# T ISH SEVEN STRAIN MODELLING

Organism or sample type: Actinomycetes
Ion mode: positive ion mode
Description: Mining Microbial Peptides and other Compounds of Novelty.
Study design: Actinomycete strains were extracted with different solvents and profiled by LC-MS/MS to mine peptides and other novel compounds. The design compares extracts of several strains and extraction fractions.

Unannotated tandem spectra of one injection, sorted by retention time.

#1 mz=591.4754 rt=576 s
591.4744 | 100; 310.3095 | 37; 588.4142 | 6; 203.1765 | 6; 282.2873 | 5; 311.3040 | 5; 589.4415 | 5; 285.0231 | 4; 327.3395 | 4; 319.2224 | 4; 125.0923 | 4; 262.2529 | 3; 164.0975 | 3; 214.0821 | 3; 334.2395 | 3; 243.1496 | 3; 529.4296 | 3; 295.1957 | 3.

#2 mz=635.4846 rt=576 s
635.4855 | 100; 353.2332 | 21; 354.2401 | 4; 633.5223 | 4; 310.3069 | 3; 327.3371 | 3; 119.0866 | 2; 177.1145 | 2; 109.1048 | 2; 632.4886 | 2; 125.1332 | 2; 331.3250 | 2; 225.2611 | 1; 593.4453 | 1; 311.1912 | 1; 296.1986 | 1; 105.0630 | 1; 191.9032 | 1.

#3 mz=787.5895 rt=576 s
787.5900 | 100; 396.3903 | 4; 395.3877 | 2; 785.5789 | 2; 397.3918 | 1.

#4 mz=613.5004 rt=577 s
613.4992 | 100; 610.4679 | 17; 611.4809 | 14; 139.0347 | 6; 187.1109 | 6; 311.2988 | 5; 143.0852 | 5; 300.3276 | 5; 147.1147 | 5; 263.2581 | 5; 153.0914 | 4; 228.2156 | 4; 418.0009 | 4; 146.0856 | 4; 237.1202 | 4; 161.1362 | 3; 155.1046 | 3; 209.1804 | 3.

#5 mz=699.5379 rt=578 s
699.5375 | 100; 396.3911 | 1; 397.3951 | 1; 395.3853 | 1; 201.0542 | 1.

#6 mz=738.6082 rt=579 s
395.3875 | 100; 396.3905 | 29; 397.3965 | 5; 735.4862 | 4; 735.5634 | 4.

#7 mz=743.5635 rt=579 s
743.5634 | 100; 397.3898 | 3; 396.3970 | 3; 395.3915 | 3; 741.5491 | 2; 227.1989 | 2; 159.1180 | 2; 175.1468 | 2; 131.0844 | 2; 195.0014 | 2; 119.0833 | 2; 123.0816 | 2; 295.1514 | 1; 201.0585 | 1; 189.0584 | 1; 375.1918 | 1; 187.1460 | 1; 263.1133 | 1.

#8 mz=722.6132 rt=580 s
395.3852 | 100; 396.3881 | 31; 719.4575 | 17; 720.4761 | 12; 555.3616 | 10; 720.5250 | 9; 309.2772 | 9; 421.4002 | 7; 133.0980 | 7; 722.6061 | 7; 256.0986 | 7; 719.5337 | 6; 277.0854 | 6; 207.1693 | 5; 201.0625 | 5; 203.1836 | 5; 339.2920 | 5; 499.3709 | 5.

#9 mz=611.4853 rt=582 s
611.4831 | 100; 609.4890 | 5; 412.3620 | 5; 339.2983 | 4; 311.2813 | 4; 147.1168 | 4; 327.3313 | 4; 209.1520 | 3; 310.3115 | 3; 194.1929 | 3; 282.2843 | 3; 206.0783 | 3; 217.1577 | 3; 95.0877 | 3; 107.0855 | 3; 163.1482 | 3; 280.2608 | 3; 331.1752 | 3.

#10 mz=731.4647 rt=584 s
731.4618 | 100; 587.4977 | 7; 699.4404 | 7; 289.0773 | 4; 701.4447 | 4; 265.0806 | 4; 320.1014 | 4; 288.0783 | 4; 700.4370 | 4; 728.5768 | 3; 312.2411 | 3; 239.0944 | 3; 135.1140 | 3; 729.5794 | 3; 164.9173 | 3; 306.0820 | 3; 175.1146 | 3; 275.0702 | 3.

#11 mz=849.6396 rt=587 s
847.6260 | 100; 849.6398 | 77; 283.2626 | 15; 311.2888 | 10; 135.1199 | 7; 226.9528 | 6; 290.1835 | 5; 617.5072 | 5; 185.8832 | 5; 324.2646 | 5; 450.3082 | 5; 107.0862 | 5; 323.2504 | 5; 413.2109 | 5; 162.1323 | 5; 263.1026 | 5; 308.2708 | 5; 227.2017 | 5.

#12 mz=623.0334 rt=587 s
540.0045 | 100; 623.0312 | 95; 475.9925 | 48; 558.0197 | 33; 393.9691 | 33; 477.9880 | 32; 455.9865 | 23; 413.9810 | 18; 415.9723 | 17; 331.9568 | 16; 373.9619 | 15; 541.0065 | 13; 457.9819 | 12; 291.9391 | 11; 267.9423 | 11; 287.9456 | 10; 351.9576 | 9; 333.9516 | 9.

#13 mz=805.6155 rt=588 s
805.6122 | 100; 803.5999 | 58; 801.5832 | 4; 211.0704 | 4; 802.6020 | 3; 122.1015 | 3; 189.1681 | 3; 265.0851 | 3; 264.1113 | 3; 186.0757 | 3; 303.1630 | 3; 389.2542 | 3; 203.1814 | 3; 213.1551 | 3; 311.2921 | 3; 190.1230 | 2; 125.0907 | 2; 257.2271 | 2.

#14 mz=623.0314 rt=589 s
623.0337 | 100; 540.0037 | 99; 477.9886 | 50; 393.9680 | 45; 455.9862 | 36; 558.0171 | 34; 331.9542 | 29; 415.9745 | 28; 475.9969 | 20; 413.9762 | 20; 287.9475 | 14; 351.9566 | 14; 457.9843 | 13; 395.9690 | 12; 496.0064 | 11; 373.9614 | 10; 478.9916 | 10; 541.0090 | 10.

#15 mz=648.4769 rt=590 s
648.4750 | 100; 133.0612 | 41; 177.0901 | 18; 226.0957 | 15; 109.1005 | 14; 645.5134 | 14; 512.3447 | 11; 187.1418 | 11; 147.1181 | 11; 310.2187 | 11; 360.2021 | 10; 513.3602 | 10; 163.1505 | 9; 211.0891 | 9; 110.1020 | 9; 107.0856 | 9; 324.2887 | 8; 117.0937 | 8.

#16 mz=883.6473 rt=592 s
883.6467 | 100; 283.2626 | 15; 227.1981 | 11; 303.2296 | 10; 309.2766 | 5; 409.4057 | 3; 310.2816 | 3; 199.1689 | 2; 257.2266 | 2; 228.2037 | 2; 881.6553 | 1; 284.2645 | 1; 311.2952 | 1; 731.4850 | 1; 879.6279 | 1; 217.1475 | 1; 125.0942 | 1; 448.1785 | 1.

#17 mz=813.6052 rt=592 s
813.6042 | 100; 636.5941 | 4; 228.2045 | 3; 283.2617 | 3; 284.2652 | 3; 227.1984 | 3; 356.3570 | 2; 637.5897 | 2; 229.2165 | 1; 280.2607 | 1; 654.6011 | 1; 618.5750 | 1; 285.2723 | 1; 559.4079 | 1; 811.4993 | 1; 182.0506 | 1; 298.2895 | 1; 133.0718 | 1.

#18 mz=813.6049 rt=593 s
813.6033 | 100; 228.2030 | 12; 280.2652 | 9; 636.6010 | 7; 227.2009 | 6; 283.2633 | 6; 312.2981 | 5; 311.2888 | 4; 284.2690 | 3; 298.2789 | 3; 356.3452 | 3; 139.1108 | 3; 811.6420 | 3; 125.0588 | 3; 482.2704 | 2; 225.0847 | 2; 654.6244 | 2; 262.2522 | 2.

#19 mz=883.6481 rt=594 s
883.6509 | 100; 309.2781 | 30; 245.2263 | 15; 323.2556 | 12; 227.2012 | 11; 189.1077 | 10; 881.6436 | 10; 177.1111 | 10; 299.0581 | 9; 523.3682 | 8; 341.2686 | 8; 625.3934 | 8; 628.4260 | 8; 371.2340 | 8; 880.6546 | 7; 881.6907 | 7; 271.2485 | 7; 477.3413 | 7.

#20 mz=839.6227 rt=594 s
839.6224 | 100; 283.2659 | 7; 227.2027 | 6; 309.2782 | 4; 303.2325 | 3; 310.2821 | 3; 228.2045 | 3; 835.6664 | 1; 284.2738 | 1; 285.2675 | 1; 323.2742 | 1; 95.0901 | 1; 148.0662 | 1; 557.3797 | 1; 355.2108 | 1; 311.2916 | 1; 159.1127 | 1; 325.1456 | 1.

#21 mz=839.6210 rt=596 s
839.6205 | 100; 227.2005 | 7; 283.2632 | 5; 309.2799 | 5; 310.2834 | 4; 228.2079 | 3; 303.2321 | 2; 837.5981 | 1; 284.2619 | 1; 703.4700 | 1; 199.0786 | 1; 159.1155 | 1; 311.2849 | 1; 187.1483 | 1; 147.1165 | 1; 185.1316 | 1; 837.6408 | 1; 189.1631 | 1.

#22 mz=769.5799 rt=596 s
769.5796 | 100; 703.4711 | 3; 283.2595 | 2; 227.2085 | 2; 228.2026 | 1; 163.0406 | 1; 284.2685 | 1; 704.4637 | 1; 766.5269 | 1; 767.5718 | 1; 339.3182 | 1; 363.1786 | 1; 312.2910 | 1; 767.4772 | 1; 765.4807 | 1; 291.1402 | 1; 705.4827 | 1; 248.1708 | 1.

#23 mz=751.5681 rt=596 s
751.5678 | 100; 469.3160 | 9; 483.2908 | 5; 511.3198 | 3; 749.6396 | 3; 749.4684 | 3; 470.3162 | 3; 749.5946 | 3; 719.4774 | 2; 748.5038 | 2; 131.0897 | 2; 241.0891 | 2; 283.2518 | 2; 163.1609 | 2; 123.0760 | 2; 495.3265 | 2; 209.0954 | 2; 201.1685 | 2.

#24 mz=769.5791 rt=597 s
769.5833 | 100; 703.4700 | 27; 704.4805 | 16; 264.2685 | 16; 731.4611 | 8; 574.5375 | 6; 767.5301 | 6; 767.5792 | 6; 451.3524 | 5; 309.2828 | 5; 283.2621 | 5; 108.0884 | 5; 766.6024 | 4; 257.0512 | 4; 165.1263 | 3; 201.0637 | 3; 393.0893 | 3; 283.0993 | 3.

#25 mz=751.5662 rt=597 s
751.5659 | 100; 470.3172 | 6; 749.6261 | 5; 469.3199 | 4; 483.2880 | 3; 311.2953 | 3; 163.1513 | 3; 173.1386 | 3; 121.1012 | 3; 121.0624 | 2; 155.1055 | 2; 168.0641 | 2; 158.1285 | 2; 471.2921 | 2; 251.1158 | 2; 169.0411 | 2; 551.5061 | 2; 135.1136 | 2.

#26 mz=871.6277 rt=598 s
871.6199 | 100; 703.4708 | 21; 868.6555 | 13; 704.4791 | 12; 309.2813 | 6; 869.6721 | 6; 683.4318 | 6; 867.6459 | 5; 145.9932 | 4; 333.1674 | 4; 142.9372 | 4; 191.0502 | 4; 169.0890 | 4; 406.2086 | 4; 839.5195 | 3; 160.1193 | 3; 183.1096 | 3; 283.2625 | 3.

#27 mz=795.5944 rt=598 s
795.5957 | 100; 227.2009 | 4; 310.2831 | 2; 309.2723 | 2; 283.2646 | 2; 228.2028 | 1; 303.2330 | 1; 229.2011 | 1; 793.5836 | 1; 311.2873 | 1; 792.5372 | 1.

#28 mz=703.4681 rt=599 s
703.4719 | 100; 701.4591 | 11; 254.0768 | 4; 251.0672 | 3; 701.5620 | 2; 197.0187 | 2; 239.0305 | 2; 119.0913 | 2; 133.1064 | 2; 199.0398 | 2; 347.1351 | 2; 261.1339 | 2; 198.0207 | 2; 357.1686 | 2; 185.1337 | 2; 217.1929 | 2; 310.2894 | 2; 227.2039 | 1.

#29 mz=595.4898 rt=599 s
595.4905 | 100; 126.0505 | 3; 311.2942 | 3; 235.1612 | 2; 247.2526 | 2; 250.2607 | 2; 593.3000 | 2; 250.2422 | 2; 356.2532 | 2; 311.3227 | 2; 325.1414 | 2; 593.6020 | 2; 310.2923 | 2; 339.2499 | 2; 329.2020 | 2; 399.3213 | 2; 139.1429 | 2; 515.3411 | 2.

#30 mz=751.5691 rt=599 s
751.5693 | 100; 163.0385 | 10; 749.6275 | 8; 227.1998 | 8; 717.4848 | 7; 749.4896 | 7; 309.2844 | 6; 387.3269 | 5; 748.4452 | 5; 95.0872 | 5; 479.3644 | 4; 203.0246 | 4; 137.1259 | 4; 185.1302 | 4; 604.4302 | 4; 243.0587 | 4; 748.4863 | 4; 281.2577 | 4.

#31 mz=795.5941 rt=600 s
795.5903 | 100; 409.4080 | 5; 791.5953 | 4; 793.6002 | 4; 659.5352 | 4; 793.5579 | 4; 149.1344 | 4; 148.9372 | 4; 261.1580 | 3; 326.1437 | 3; 761.5943 | 3; 547.3135 | 3; 303.2337 | 3; 142.9355 | 3; 295.1965 | 3; 409.2786 | 3; 777.7481 | 3; 279.2109 | 3.

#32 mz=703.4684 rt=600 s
703.4685 | 100; 701.4534 | 35; 701.5384 | 14; 346.1400 | 13; 239.0349 | 12; 257.2315 | 9; 121.1003 | 8; 187.0678 | 7; 328.2393 | 6; 670.4520 | 6; 262.2587 | 6; 265.0864 | 6; 308.2958 | 6; 118.0951 | 6; 189.1716 | 6; 118.9729 | 6; 299.2559 | 6; 395.3605 | 6.

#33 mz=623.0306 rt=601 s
540.0072 | 100; 621.5040 | 91; 623.0365 | 76; 558.0152 | 41; 477.9911 | 31; 393.9715 | 28; 475.9939 | 25; 455.9902 | 23; 413.9779 | 20; 541.0128 | 19; 289.9436 | 17; 415.9720 | 14; 331.9504 | 13; 353.9601 | 13; 287.9459 | 11; 391.9777 | 11; 333.9463 | 9; 457.9893 | 8.

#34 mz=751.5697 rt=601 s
751.5677 | 100; 310.2806 | 3; 227.2004 | 2; 749.6370 | 2; 283.2627 | 2; 469.3082 | 1; 719.4638 | 1; 304.2375 | 1; 749.5450 | 1; 309.2773 | 1; 123.1202 | 1; 749.4850 | 1; 142.9365 | 1; 158.9111 | 1; 129.0714 | 1; 173.1314 | 1; 748.5180 | 1.

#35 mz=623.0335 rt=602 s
623.0284 | 100; 540.0063 | 99; 621.5045 | 66; 477.9907 | 39; 475.9935 | 27; 558.0117 | 26; 393.9700 | 23; 415.9717 | 22; 455.9825 | 20; 413.9764 | 19; 541.0095 | 14; 351.9626 | 11; 331.9529 | 10; 414.9590 | 10; 395.9668 | 9; 371.9618 | 8; 496.0019 | 8; 289.9458 | 8.

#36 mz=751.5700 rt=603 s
751.5676 | 100; 749.4846 | 2; 748.5693 | 2; 749.6271 | 2; 283.2629 | 1; 163.0348 | 1; 303.2306 | 1; 119.0924 | 1; 101.0713 | 1; 720.4765 | 1; 117.0937 | 1; 719.4653 | 1; 309.2790 | 1; 147.1212 | 1; 275.1886 | 1; 716.4825 | 1; 748.4710 | 1; 116.0338 | 1.

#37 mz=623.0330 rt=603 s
540.0062 | 100; 623.0333 | 90; 558.0165 | 63; 477.9906 | 48; 393.9711 | 44; 621.5067 | 32; 475.9965 | 28; 415.9758 | 27; 455.9884 | 26; 351.2295 | 22; 413.9757 | 19; 351.9561 | 18; 541.0096 | 17; 269.9378 | 16; 289.9417 | 15; 478.9771 | 15; 247.9372 | 15; 559.0143 | 15.

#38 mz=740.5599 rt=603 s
163.0390 | 100; 142.9383 | 37; 738.5850 | 22; 283.2606 | 20; 737.5868 | 20; 164.0423 | 16; 189.0547 | 11; 149.1328 | 10; 135.1134 | 9; 147.1147 | 8; 201.0533 | 8; 617.5092 | 7; 643.5270 | 7; 147.0499 | 6; 133.0257 | 5; 251.1085 | 5; 575.4706 | 5; 239.1014 | 5.

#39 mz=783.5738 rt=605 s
783.5785 | 100; 781.6100 | 34; 717.4847 | 22; 283.2621 | 17; 718.4885 | 14; 780.5988 | 8; 643.5297 | 8; 644.5352 | 7; 780.6440 | 7; 779.6019 | 6; 301.1290 | 5; 593.4774 | 5; 263.1370 | 4; 779.6755 | 4; 250.0616 | 4; 245.0366 | 4; 135.1178 | 4; 187.0743 | 4.

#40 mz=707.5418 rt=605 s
707.5421 | 100; 704.4700 | 7; 705.4784 | 3; 303.2306 | 2; 309.2748 | 2; 227.1998 | 2; 142.9392 | 1; 239.0303 | 1; 95.0878 | 1; 283.2568 | 1; 285.2639 | 1; 703.4578 | 1; 281.2464 | 1; 658.4795 | 1; 311.2924 | 1; 607.3993 | 1; 177.1124 | 1; 663.4614 | 1.

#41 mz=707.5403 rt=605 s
707.5419 | 100; 704.4752 | 4; 705.4785 | 3; 658.4678 | 1; 211.0707 | 1; 142.9331 | 1; 495.2648 | 1; 310.2860 | 1; 309.2769 | 1; 201.1602 | 1; 259.1614 | 1; 281.2590 | 1; 551.3318 | 1; 587.5084 | 1; 303.2309 | 1; 252.1216 | 1; 496.2819 | 1; 159.1141 | 1.

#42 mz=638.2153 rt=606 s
134.1041 | 100; 309.2760 | 73; 636.5604 | 73; 404.2866 | 71; 251.2484 | 69; 196.1035 | 67; 105.0385 | 66; 353.2253 | 65; 440.3563 | 65; 283.2703 | 63; 211.0882 | 58; 144.9938 | 55; 255.1190 | 54; 385.2724 | 53; 248.2103 | 52; 182.1169 | 50; 404.1725 | 50; 168.1058 | 48.

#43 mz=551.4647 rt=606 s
551.4623 | 100; 119.0838 | 3; 135.1159 | 3; 282.2758 | 3; 519.1146 | 3; 490.3177 | 2; 301.1987 | 2; 356.1757 | 2; 394.3686 | 2; 243.1934 | 2; 548.4493 | 2; 207.0989 | 2; 264.2300 | 2; 171.1148 | 2; 530.4306 | 2; 202.0768 | 2; 218.1167 | 2; 549.4509 | 2.

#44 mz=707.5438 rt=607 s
707.5403 | 100; 551.3262 | 6; 142.9380 | 4; 495.2635 | 4; 119.0877 | 4; 663.4553 | 3; 704.4887 | 3; 705.5706 | 3; 109.1001 | 3; 123.1141 | 2; 309.2795 | 2; 607.4005 | 2; 211.0721 | 2; 310.2852 | 2; 265.1274 | 2; 552.3370 | 2; 705.4833 | 2; 339.2932 | 2.

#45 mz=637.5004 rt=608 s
637.4987 | 100; 310.3133 | 2; 602.4149 | 1; 195.0550 | 1; 381.2574 | 1; 348.2011 | 1; 135.1101 | 1; 191.1802 | 1; 218.1904 | 1; 508.2253 | 1; 177.1674 | 1; 179.1434 | 1; 182.0444 | 1; 251.1066 | 1; 515.4188 | 1; 384.2401 | 1; 163.0702 | 1; 355.2386 | 1.

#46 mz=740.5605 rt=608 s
163.0386 | 100; 142.9382 | 18; 740.5595 | 18; 737.5923 | 14; 164.0446 | 13; 149.1343 | 11; 738.6038 | 10; 147.1155 | 9; 121.0999 | 9; 95.0835 | 8; 643.5301 | 8; 133.0261 | 7; 109.0997 | 7; 189.0539 | 7; 213.0875 | 6; 225.0945 | 6; 147.0412 | 6; 177.1587 | 6.

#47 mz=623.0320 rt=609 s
540.0027 | 100; 623.0317 | 84; 558.0095 | 39; 415.9738 | 35; 475.9940 | 29; 477.9899 | 28; 393.9675 | 27; 455.9848 | 23; 351.9607 | 23; 282.2765 | 21; 327.3408 | 19; 413.9778 | 18; 355.3662 | 17; 621.5065 | 16; 289.9465 | 16; 343.3333 | 16; 325.3168 | 13; 191.9631 | 11.

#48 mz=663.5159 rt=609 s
663.5175 | 100; 175.1484 | 3; 187.0802 | 3; 197.0579 | 3; 227.1083 | 3; 147.1179 | 2; 177.1576 | 2; 173.0611 | 2; 240.1131 | 2; 237.1295 | 2; 163.1473 | 2; 581.4747 | 2; 107.9672 | 2; 281.2446 | 2; 603.5407 | 2; 282.2516 | 2; 154.0750 | 2; 336.2856 | 2.

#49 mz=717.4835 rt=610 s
717.4831 | 100; 182.0492 | 22; 176.0644 | 22; 250.1158 | 20; 617.5004 | 17; 618.5060 | 15; 95.0842 | 12; 265.0808 | 12; 672.4554 | 11; 160.1232 | 10; 144.0817 | 9; 162.1309 | 9; 637.4265 | 9; 715.5680 | 9; 161.1315 | 9; 701.4636 | 9; 317.1146 | 9; 309.1040 | 9.

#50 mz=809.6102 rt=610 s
809.6115 | 100; 423.4178 | 25; 807.6260 | 15; 424.4161 | 7; 805.6073 | 6; 527.3581 | 6; 575.4707 | 6; 806.6227 | 4; 283.2635 | 4; 133.0797 | 4; 687.4856 | 4; 163.1401 | 4; 738.9838 | 4; 369.2836 | 3; 107.0831 | 3; 335.1354 | 3; 315.1024 | 3; 806.5844 | 3.

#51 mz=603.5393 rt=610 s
603.5479 | 100; 601.5549 | 26; 121.0899 | 9; 601.3909 | 8; 233.0828 | 8; 325.2146 | 7; 109.1014 | 6; 601.4747 | 6; 170.1258 | 6; 601.4271 | 6; 261.1669 | 5; 323.1389 | 5; 233.2284 | 5; 111.1102 | 5; 251.1335 | 5; 205.0465 | 5; 269.2448 | 4; 324.2816 | 4.

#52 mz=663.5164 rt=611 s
663.5153 | 100; 661.5340 | 4; 148.0475 | 3; 495.2686 | 3; 150.1330 | 3; 219.1180 | 3; 389.2433 | 3; 187.0776 | 2; 311.3308 | 2; 553.3702 | 2; 604.5684 | 2; 138.0992 | 2; 336.2803 | 2; 660.6492 | 2; 617.6308 | 2; 214.1759 | 2; 372.2444 | 2; 271.1503 | 2.

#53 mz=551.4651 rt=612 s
551.4620 | 100; 265.2691 | 10; 264.2698 | 10; 119.0865 | 9; 503.4282 | 8; 252.2751 | 8; 264.2029 | 8; 359.0180 | 7; 151.1098 | 7; 282.2962 | 6; 177.0987 | 6; 506.4412 | 6; 250.2458 | 6; 531.5508 | 6; 435.3987 | 6; 220.0890 | 6; 171.1096 | 5; 236.2421 | 5.

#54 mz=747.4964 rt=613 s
747.4945 | 100; 673.4830 | 11; 142.9407 | 9; 673.4555 | 9; 674.4785 | 9; 195.0027 | 8; 367.2054 | 7; 249.0548 | 7; 745.5028 | 7; 745.5843 | 7; 673.4083 | 5; 232.0761 | 5; 187.1490 | 5; 311.3053 | 4; 250.0399 | 4; 203.0370 | 4; 247.0645 | 4; 730.5088 | 4.

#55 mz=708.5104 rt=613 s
495.2656 | 100; 551.3273 | 90; 607.3912 | 68; 663.4515 | 40; 496.2683 | 30; 552.3333 | 29; 608.3937 | 29; 664.4567 | 20; 439.2016 | 17; 553.3330 | 8; 497.2708 | 7; 609.3979 | 6; 665.4593 | 4; 440.2065 | 4.

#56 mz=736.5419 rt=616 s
142.9363 | 100; 551.3257 | 33; 227.2011 | 22; 617.5059 | 20; 203.1912 | 17; 733.5540 | 16; 339.2874 | 15; 495.2715 | 15; 733.5002 | 13; 435.2338 | 11; 309.2820 | 11; 295.1237 | 11; 223.0850 | 11; 284.2670 | 11; 244.0977 | 10; 733.4481 | 10; 189.1647 | 10; 269.2463 | 9.

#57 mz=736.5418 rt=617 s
142.9370 | 100; 551.3301 | 21; 734.5869 | 17; 618.5087 | 13; 153.1030 | 12; 160.9451 | 11; 265.0781 | 11; 309.1327 | 10; 733.4122 | 10; 733.4999 | 9; 734.5005 | 9; 479.3402 | 9; 297.2801 | 9; 617.5057 | 9; 109.0967 | 9; 147.0379 | 9; 733.5416 | 9; 733.6293 | 8.

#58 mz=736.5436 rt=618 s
142.9384 | 100; 617.5125 | 32; 733.6023 | 28; 734.5827 | 27; 309.2874 | 21; 618.4953 | 20; 148.0446 | 17; 283.2613 | 16; 171.0986 | 16; 175.1486 | 15; 138.0876 | 15; 225.1545 | 15; 367.2075 | 14; 325.1607 | 14; 733.4957 | 13; 734.4846 | 13; 331.2175 | 13; 480.3380 | 13.

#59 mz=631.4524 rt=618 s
563.4626 | 100; 564.4655 | 39; 565.4672 | 13; 276.1816 | 9; 628.5034 | 9; 131.0995 | 9; 214.1441 | 9; 223.1107 | 8; 134.9718 | 8; 256.1309 | 8; 379.2914 | 7; 285.0174 | 7; 629.4258 | 7; 441.3638 | 6; 629.5941 | 6; 153.0894 | 6; 299.2553 | 6; 133.0830 | 6.

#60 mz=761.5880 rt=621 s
761.5894 | 100; 142.9389 | 79; 617.5116 | 45; 618.5287 | 19; 759.5679 | 18; 759.6204 | 17; 758.5494 | 16; 643.5238 | 14; 239.2442 | 13; 589.4915 | 11; 268.1042 | 10; 312.2888 | 9; 591.4960 | 9; 718.4990 | 9; 758.6098 | 9; 530.4008 | 8; 489.2696 | 8; 282.1054 | 7.
